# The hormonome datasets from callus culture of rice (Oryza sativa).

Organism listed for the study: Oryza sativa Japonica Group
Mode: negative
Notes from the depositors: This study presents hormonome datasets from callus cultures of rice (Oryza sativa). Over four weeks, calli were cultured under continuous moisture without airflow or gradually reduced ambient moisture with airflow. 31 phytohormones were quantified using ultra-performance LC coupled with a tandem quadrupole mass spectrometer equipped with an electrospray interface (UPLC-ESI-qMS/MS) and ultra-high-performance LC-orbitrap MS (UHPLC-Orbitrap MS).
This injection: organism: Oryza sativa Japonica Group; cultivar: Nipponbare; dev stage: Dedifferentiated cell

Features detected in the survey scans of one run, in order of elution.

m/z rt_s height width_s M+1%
214.153 948 1.1e3 2 -
214.150 949 1.1e3 4 -
214.072 950 1.1e3 3 -
214.080 953 9.4e2 3 -
209.101 956 1.1e5 6 -
214.088 957 1.4e3 3 -
214.153 958 1.5e3 3 -
214.072 958 1.3e3 3 -
214.080 958 9.6e2 4 -
214.063 960 1.6e3 3 -
208.984 960 1.7e3 22 -
209.020 961 7.5e2 3 -
214.181 961 1.1e3 4 -
214.151 962 1.2e3 8 -
209.095 967 7.6e3 3 -
209.072 967 2.1e3 6 -
214.036 967 9.9e2 3 -
209.101 969 2.7e5 6 -
209.082 969 2.3e5 6 -
214.062 972 1.5e3 15 -
214.072 973 8.9e2 5 -
209.020 973 8.4e2 2 -
208.984 974 1.5e3 9 -
209.057 977 1.8e3 18 -
209.155 977 1.3e3 11 -
214.072 978 1.2e3 4 -
214.080 980 9.5e2 2 -
209.155 982 1.0e3 9 -
214.153 982 1.9e3 5 -
214.088 983 2.1e3 12 -
214.036 986 1.2e3 4 -
214.145 989 2.5e5 7 -
209.118 989 4.7e4 8 -
214.003 991 2.1e3 16 -
209.155 992 8.7e2 4 -
209.004 993 6.5e3 149 -
214.062 995 1.8e3 16 -
209.013 996 1.3e3 3 -
214.153 996 2.5e3 5 -
209.155 997 1.4e3 3 -
214.153 1000 2.9e3 6 -
208.940 1000 4.3e3 38 -
209.013 1001 1.4e3 2 -
209.155 1001 9.5e2 2 -
209.046 1004 7.4e3 149 -
209.057 1004 2.0e3 16 -
214.080 1005 8.8e2 10 -
214.036 1006 1.1e3 4 -
209.020 1006 7.3e2 2 -
214.072 1006 1.1e3 5 -
208.984 1008 1.8e3 18 -
214.153 1012 2.1e3 5 -
214.036 1012 1.2e3 4 -
214.072 1014 1.1e3 8 -
209.155 1016 6.1e3 7 -
214.003 1016 1.9e3 23 -
214.153 1016 2.5e3 3 -
214.063 1017 1.4e3 4 -
209.101 1017 1.2e3 4 -
214.109 1019 2.3e3 32 -
333.219 1021 2.2e3 2 -
333.099 1022 1.8e3 2 -
333.110 1022 1.8e3 5 -
331.191 1023 2.0e3 3 -
331.071 1023 2.5e3 3 -
333.182 1024 5.5e3 6 -
333.219 1026 1.8e3 8 -
333.100 1026 1.3e3 3 -
331.204 1027 3.0e3 9 -
331.104 1029 3.5e3 15 -
333.146 1031 8.4e3 16 -
333.208 1032 3.2e3 9 -
333.171 1034 1.9e4 8 -
331.120 1035 8.7e3 9 -
333.255 1036 4.2e3 5 -
331.249 1037 1.7e5 6 -
333.099 1037 2.2e3 12 -
331.131 1038 3.3e3 6 -
331.106 1039 3.2e3 4 -
331.219 1042 1.6e4 3 -
331.167 1042 5.8e3 3 -
333.192 1043 2.1e5 6 -
333.099 1047 1.8e3 4 -
333.219 1047 4.0e3 4 -
331.214 1048 9.8e4 8 -
333.031 1048 1.0e4 5 -
333.022 1049 1.9e3 3 -
331.240 1050 6.4e6 9 -
333.245 1051 4.5e4 9 -
331.000 1051 1.6e4 62 -
333.192 1054 3.6e5 6 -
331.104 1055 4.0e3 6 -
331.192 1056 8.5e3 3 -
331.158 1056 6.6e3 7 -
331.062 1058 1.2e4 7 -
333.077 1059 1.5e4 8 -
333.147 1060 3.0e3 3 -
331.120 1060 3.7e3 5 -
333.245 1061 2.2e4 6 -
331.240 1062 3.0e6 6 -
